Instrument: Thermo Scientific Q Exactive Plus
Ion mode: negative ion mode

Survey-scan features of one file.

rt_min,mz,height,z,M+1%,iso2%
13.92,875.6457,7.2e4,1,55,16
13.92,406.2576,3.4e5,-,-,-
13.92,435.2339,2.8e5,1,21,-
13.92,474.2451,2.1e5,-,-,-
13.92,569.3328,1.4e5,-,-,-
13.92,493.3536,1.3e5,-,-,-
13.92,357.2183,9.9e4,-,-,-
13.92,384.2363,8.0e4,-,-,-
13.94,412.3434,6.5e5,1,17,-
13.94,299.8094,1.7e5,-,-,-
13.94,689.4946,1.4e5,1,42,-
13.94,382.1815,1.4e5,-,-,-
13.94,513.2534,1.4e5,1,32,-
13.94,507.2731,9.5e4,-,-,-
13.95,443.2777,5.9e5,1,40,-
13.95,399.1841,5.9e5,1,25,-
13.95,300.2555,5.4e5,-,-,-
13.95,384.2757,5.4e5,1,25,-
13.95,495.3092,4.5e5,1,26,-
13.95,489.3221,3.6e5,1,24,-
13.95,443.3166,3.3e5,1,30,-
13.95,697.5387,2.9e5,1,47,-
13.95,525.3068,2.7e5,-,-,-
13.95,362.2550,2.4e5,-,-,-
13.95,440.1868,2.2e5,-,-,-
13.95,413.0942,1.7e5,-,-,-
13.95,481.3539,1.7e5,1,32,-
13.95,97.4393,1.5e5,-,-,-
13.95,114.9340,1.4e5,-,-,-
13.95,386.2918,1.4e5,-,-,-
13.95,535.4008,1.2e5,-,-,-
13.95,134.8651,1.0e5,-,-,-
13.95,533.3847,1.0e5,1,41,-
13.95,461.3274,1.0e5,-,-,-
13.95,475.2157,1.0e5,-,-,-
13.95,611.4341,1.0e5,-,-,-
13.95,577.4836,8.7e4,-,-,-
13.95,489.3588,8.4e4,1,47,-
13.95,677.5241,7.8e4,1,47,-
13.95,499.3099,7.6e4,-,-,-
13.95,232.9317,7.5e4,-,-,-
13.95,365.2698,7.3e4,-,-,-
13.95,673.5410,7.2e4,1,57,-
13.96,505.2239,3.0e5,1,28,-
13.96,117.9287,2.6e5,-,-,-
13.96,224.9373,7.8e4,-,-,-
13.96,407.2609,7.1e4,-,-,-
13.98,433.2957,5.4e5,-,-,-
13.98,481.2805,2.9e5,1,28,-
13.98,479.3377,2.1e5,1,33,-
13.98,270.9428,2.0e5,-,-,-
13.98,345.2440,1.9e5,-,-,-
13.98,333.2209,7.5e4,-,-,-
13.99,479.3014,3.8e5,1,39,-
13.99,518.3123,8.9e4,-,-,-
14.00,101.9808,3.2e5,-,-,-
14.00,413.2697,1.6e5,1,24,-
14.00,168.9868,8.5e4,-,-,-
14.00,324.2180,8.4e4,-,-,-
14.00,342.2650,8.4e4,-,-,-
14.00,501.2835,7.3e4,-,-,-
14.02,358.2520,5.9e5,1,18,29
14.02,437.2544,4.5e5,1,25,-
14.02,385.2706,2.6e5,1,22,-
14.02,146.9387,1.1e5,-,-,-
14.02,495.2423,8.6e4,1,27,-
14.02,322.2754,8.1e4,-,-,-
14.03,309.1742,7.3e5,1,14,-
14.03,373.2746,1.5e5,1,27,-
14.03,257.1583,7.5e4,-,-,-
14.04,419.2803,4.3e5,1,27,-
14.04,190.9286,2.2e5,-,-,-
14.05,523.3641,1.1e5,1,31,-
14.06,326.2338,1.1e5,1,23,-
14.06,451.3278,1.1e5,-,-,-
14.06,324.2182,8.4e4,-,-,-
14.08,365.2311,3.0e5,1,22,-
14.08,343.2492,3.0e5,1,23,-
14.08,397.1689,1.2e5,-,-,-
14.08,433.2186,8.3e4,1,21,-
14.08,443.1740,7.7e4,1,20,35
14.09,393.2286,3.1e5,1,23,-
14.11,325.2750,8.4e4,1,24,-
14.11,185.9497,8.2e4,-,-,-
14.11,745.5668,7.5e4,-,-,-
14.12,479.2839,1.5e5,1,30,-
14.12,248.9607,1.3e5,-,-,-
14.13,305.1761,8.5e4,-,-,-
14.15,744.5634,1.6e5,-,-,-
14.16,349.2022,5.7e5,1,23,-
14.16,418.2966,8.6e4,-,-,-
14.16,180.9733,1.4e5,-,-,-
14.16,427.2855,1.1e5,1,32,-
14.16,212.9373,9.4e4,-,-,-
14.16,173.9263,7.2e4,-,-,-
14.17,375.2754,1.2e5,1,21,-
14.17,1029.6386,8.2e4,1,58,21
14.18,961.6484,8.5e5,1,54,20
14.18,271.2281,4.2e5,1,18,-
14.18,1000.6608,1.9e5,1,54,19
